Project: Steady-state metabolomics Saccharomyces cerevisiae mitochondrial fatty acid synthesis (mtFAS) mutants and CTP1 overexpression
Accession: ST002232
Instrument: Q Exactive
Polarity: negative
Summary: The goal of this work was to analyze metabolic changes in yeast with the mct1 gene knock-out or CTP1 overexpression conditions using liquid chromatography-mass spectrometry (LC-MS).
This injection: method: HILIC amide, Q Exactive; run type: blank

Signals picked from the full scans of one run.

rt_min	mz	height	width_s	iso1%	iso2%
5.40	108.057	1.4e6	2	-	-
5.40	148.063	1.4e6	2	-	-
5.40	278.116	1.4e6	2	-	-
5.40	200.058	1.4e6	1	-	-
5.40	158.073	1.4e6	2	-	-
5.40	190.074	1.3e6	2	-	-
5.40	199.063	1.3e6	1	-	-
5.40	138.068	1.3e6	2	-	-
5.40	243.100	1.3e6	2	-	-
5.40	222.079	1.3e6	1	-	-
5.40	119.062	1.3e6	2	-	-
5.40	195.068	1.3e6	1	-	-
5.40	191.094	1.3e6	2	-	-
5.40	166.062	1.2e6	2	-	-
5.40	160.063	1.2e6	2	-	-
5.40	276.100	1.1e6	1	-	-
5.40	250.085	1.1e6	1	-	-
5.40	226.085	1.1e6	1	-	-
5.40	197.083	1.1e6	1	-	-
5.40	217.110	1.1e6	2	-	-
5.40	280.132	1.1e6	1	-	-
5.40	229.084	1.1e6	2	-	-
5.40	240.100	1.1e6	2	-	-
5.40	240.089	1.0e6	1	-	-
5.40	293.127	1.0e6	2	-	-
5.40	137.036	1.0e6	2	-	-
5.40	230.105	9.8e5	2	-	-
5.40	249.089	9.7e5	2	-	-
5.40	254.116	9.6e5	2	-	-
5.40	203.058	9.5e5	2	-	-
5.40	176.083	9.5e5	2	-	-
5.40	149.083	9.5e5	1	-	-
5.40	215.105	9.4e5	1	-	-
5.40	255.100	9.3e5	2	-	-
5.40	305.127	9.3e5	1	-	-
5.40	94.041	9.2e5	1	-	-
5.40	205.073	9.1e5	2	-	-
5.40	253.121	9.1e5	1	-	-
5.40	213.078	9.1e5	2	-	-
5.40	291.111	8.9e5	2	-	-
5.40	140.047	8.5e5	2	-	-
5.40	235.074	8.4e5	1	-	-
5.40	257.116	8.4e5	2	-	-
5.40	226.074	8.3e5	2	-	-
5.40	241.121	8.2e5	1	-	-
5.40	214.110	8.2e5	2	-	-
5.40	279.111	8.2e5	2	-	-
5.40	152.047	8.1e5	1	-	-
5.40	117.046	8.0e5	2	-	-
5.40	226.110	7.9e5	1	-	-
5.40	97.041	7.6e5	1	-	-
5.40	262.085	7.6e5	1	-	-
5.40	170.073	7.4e5	2	-	-
5.40	317.127	7.4e5	2	-	-
5.40	165.078	7.3e5	2	-	-
5.40	179.058	7.3e5	1	-	-
5.40	242.105	7.3e5	2	-	-
5.40	292.132	7.1e5	2	-	-
5.40	256.121	7.1e5	2	-	-
5.40	290.116	7.0e5	1	-	-
5.40	177.042	7.0e5	1	-	-
5.40	232.084	6.9e5	2	-	-
5.40	265.121	6.9e5	1	-	-
5.40	178.062	6.8e5	2	-	-
5.40	194.047	6.7e5	2	-	-
5.40	127.015	6.6e5	2	-	-
5.40	332.138	6.6e5	1	-	-
5.40	282.111	6.4e5	2	-	-
5.40	263.105	6.3e5	2	-	-
5.40	303.111	6.2e5	2	-	-
5.40	267.100	6.2e5	2	-	-
5.40	215.069	6.1e5	2	-	-
5.40	230.068	6.1e5	2	-	-
5.40	244.120	6.0e5	2	-	-
5.40	283.131	6.0e5	1	-	-
5.40	244.084	6.0e5	2	-	-
5.40	269.116	5.8e5	2	-	-
5.40	224.069	5.8e5	2	-	-
5.40	207.089	5.8e5	2	-	-
5.40	204.089	1.3e6	2	-	-
5.40	205.110	7.5e5	1	-	-
5.40	253.084	7.3e5	2	-	-
5.40	162.031	7.0e5	2	-	-
5.40	218.105	6.5e5	2	-	-
5.40	176.094	6.4e5	2	-	-
5.41	151.013	6.4e5	3	-	-
5.45	155.992	8.4e5	28	-	-
5.48	508.241	1.5e6	31	-	-
5.48	481.242	1.0e6	28	-	-
5.49	170.044	7.5e5	27	-	-
5.50	180.973	2.2e6	28	-	-
5.53	83.025	1.8e6	2	-	-
5.57	478.192	1.2e6	31	-	-
5.58	83.025	2.5e6	2	-	-
5.59	129.976	1.5e6	28	-	-
5.60	83.025	2.6e6	3	-	-
5.60	434.205	8.1e5	32	-	-
5.67	452.923	1.2e6	28	-	-
5.67	520.910	8.7e5	27	-	-
5.70	384.935	1.5e6	27	-	-
5.73	83.025	2.9e6	7	-	-
5.73	111.000	1.0e6	14	-	-
5.75	306.919	6.2e5	30	-	-
5.77	238.932	7.4e5	29	-	-
5.78	446.181	6.3e5	28	-	-
5.78	83.025	2.9e6	2	-	-
5.81	100.934	1.0e6	31	-	-
5.82	102.957	1.3e6	29	-	-
5.84	196.972	1.9e6	13	-	-
5.86	82.030	9.9e5	3	-	-
5.86	82.041	7.3e5	2	-	-
5.88	277.009	2.4e6	9	-	-
5.88	82.030	1.6e6	1	-	-
5.88	132.021	7.1e5	3	-	-
5.89	117.929	1.5e6	32	-	-
5.90	151.013	5.8e5	5	-	-
5.90	82.030	1.2e6	1	-	-
5.90	82.041	1.2e6	2	-	-
5.92	136.052	2.9e6	6	-	-
5.92	162.068	1.7e6	6	-	-
5.92	138.068	8.2e5	6	-	-
5.92	97.041	6.3e5	6	-	-
5.92	148.052	3.4e6	5	-	-
5.92	117.021	3.2e6	2	-	-
5.92	211.074	3.1e6	3	-	-
5.92	196.063	3.1e6	3	14	-
5.92	119.025	2.8e6	2	-	-
5.92	169.052	2.8e6	3	-	-
5.92	105.046	2.7e6	6	-	-
5.92	150.068	2.7e6	5	-	-
5.92	161.047	2.7e6	3	-	-
5.92	149.047	2.2e6	3	-	-
5.92	150.031	2.1e6	3	-	-
5.92	135.032	1.9e6	3	-	-
5.92	132.021	1.8e6	2	-	-
5.92	178.099	1.8e6	6	-	-
5.92	181.052	1.4e6	3	-	-
5.92	151.052	1.4e6	3	-	-
5.92	115.031	1.4e6	3	-	-
5.92	144.044	1.3e6	2	-	-
5.92	158.073	1.2e6	6	-	-
5.92	279.111	1.1e6	2	-	-
5.92	249.089	1.1e6	3	-	-
5.92	79.030	1.1e6	3	-	-
5.92	191.094	1.1e6	6	-	-
5.92	135.020	1.0e6	2	-	-
5.92	116.935	1.0e6	2	-	-
5.92	204.089	1.0e6	3	-	-
5.92	241.084	9.7e5	4	-	-
5.92	119.037	9.5e5	6	-	-
5.92	226.085	9.5e5	2	-	-
5.92	81.046	9.2e5	3	-	-
5.92	80.002	8.7e5	2	-	-
5.92	242.105	8.2e5	3	-	-
5.92	177.042	8.2e5	2	-	-
5.92	114.010	7.9e5	2	-	-
5.92	198.042	7.1e5	2	-	-
5.92	108.034	6.9e5	2	-	-
5.92	167.037	6.9e5	3	-	-
5.92	253.121	6.7e5	4	-	-
5.92	149.036	6.2e5	2	-	-
5.92	224.058	5.8e5	3	-	-
5.93	182.047	3.3e6	2	7	-
5.93	147.032	3.1e6	2	-	-
5.93	173.047	2.7e6	3	12	-
5.93	183.068	2.7e6	5	-	-
5.93	238.085	2.6e6	2	-	-
5.93	223.074	2.2e6	2	13	-
5.93	170.047	2.2e6	2	-	-
5.93	202.074	2.0e6	3	-	-
5.93	264.100	2.0e6	2	-	-
5.93	142.041	1.8e6	3	-	-
5.93	199.074	1.7e6	4	-	-
5.93	160.052	1.7e6	6	-	-
5.93	187.074	1.6e6	3	-	-
5.93	188.058	1.6e6	4	-	-
5.93	214.074	1.6e6	3	-	-
5.93	137.941	1.4e6	2	-	-
5.93	203.094	1.4e6	6	-	-
5.93	228.089	1.2e6	4	-	-
5.93	224.094	1.2e6	4	-	-
5.93	251.105	1.1e6	5	-	-
5.93	201.078	1.1e6	5	-	-
5.93	185.047	1.1e6	2	-	-
5.93	146.047	1.1e6	3	-	-
5.93	197.058	1.0e6	2	-	-
5.93	222.079	1.0e6	2	-	-
5.93	240.100	1.0e6	4	-	-
5.93	176.047	9.9e5	3	-	-
5.93	240.089	9.6e5	3	-	-
5.93	125.036	8.7e5	6	-	-
5.93	291.111	8.3e5	3	-	-
5.93	77.014	8.2e5	3	-	-
5.93	175.026	8.0e5	2	-	-
5.93	227.069	7.9e5	2	-	-
5.93	293.127	7.7e5	3	-	-
5.93	119.049	7.6e5	3	-	-
5.93	119.062	7.4e5	7	-	-
5.93	254.116	6.9e5	3	-	-
5.93	216.053	6.9e5	2	-	-
